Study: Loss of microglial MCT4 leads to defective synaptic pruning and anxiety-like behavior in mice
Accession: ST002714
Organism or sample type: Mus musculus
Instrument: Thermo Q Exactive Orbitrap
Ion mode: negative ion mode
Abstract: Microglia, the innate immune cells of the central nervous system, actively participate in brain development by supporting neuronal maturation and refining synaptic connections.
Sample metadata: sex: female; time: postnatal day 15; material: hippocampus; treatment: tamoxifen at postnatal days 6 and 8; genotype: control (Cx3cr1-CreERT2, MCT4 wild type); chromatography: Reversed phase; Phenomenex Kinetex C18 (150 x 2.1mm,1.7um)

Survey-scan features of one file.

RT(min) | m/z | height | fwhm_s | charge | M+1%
1.41 | 183.909 | 7.1e3 | 16 | - | -
1.41 | 232.946 | 7.0e3 | 24 | - | -
1.41 | 227.002 | 5.7e3 | 7 | - | -
1.41 | 264.935 | 5.3e3 | 9 | - | -
1.41 | 84.021 | 4.5e3 | 17 | - | -
1.42 | 238.954 | 4.3e4 | 44 | - | -
1.42 | 145.999 | 1.3e4 | 25 | - | -
1.42 | 166.983 | 8.4e3 | 24 | - | -
1.42 | 124.039 | 5.4e3 | 43 | - | -
1.42 | 276.955 | 7.8e3 | 32 | - | -
1.42 | 168.042 | 4.3e3 | 5 | - | -
1.42 | 154.974 | 3.3e3 | 3 | - | -
1.43 | 94.976 | 5.8e3 | 15 | - | -
1.43 | 156.004 | 5.5e3 | 23 | - | -
1.43 | 116.923 | 5.4e3 | 16 | - | -
1.43 | 171.897 | 4.5e3 | 9 | - | -
1.44 | 199.892 | 8.5e3 | 28 | - | -
1.44 | 318.965 | 7.5e3 | 47 | - | -
1.44 | 307.943 | 6.7e3 | 22 | - | -
1.44 | 240.932 | 6.1e3 | 18 | - | -
1.45 | 116.931 | 5.0e3 | 11 | - | -
1.45 | 133.051 | 4.2e3 | 10 | - | -
1.45 | 194.929 | 3.6e3 | 5 | - | -
1.46 | 159.978 | 8.2e3 | 36 | - | -
1.46 | 237.973 | 7.6e3 | 6 | - | -
1.46 | 155.902 | 6.9e3 | 29 | - | -
1.46 | 246.887 | 6.8e3 | 23 | - | -
1.46 | 206.949 | 6.3e3 | 5 | - | -
1.46 | 227.201 | 5.8e3 | 18 | - | -
1.46 | 321.959 | 5.7e3 | 19 | - | -
1.46 | 168.988 | 3.5e3 | 5 | - | -
1.47 | 100.998 | 7.0e4 | 3 | - | -
1.47 | 99.990 | 1.2e4 | 4 | - | -
1.47 | 201.112 | 1.1e4 | 4 | - | -
1.47 | 143.045 | 8.9e3 | 52 | - | -
1.48 | 72.992 | 2.4e4 | 53 | - | -
1.48 | 73.015 | 9.7e3 | 48 | - | -
1.48 | 96.055 | 4.7e3 | 5 | - | -
1.48 | 140.034 | 3.8e3 | 7 | - | -
1.49 | 154.904 | 5.1e3 | 30 | - | -
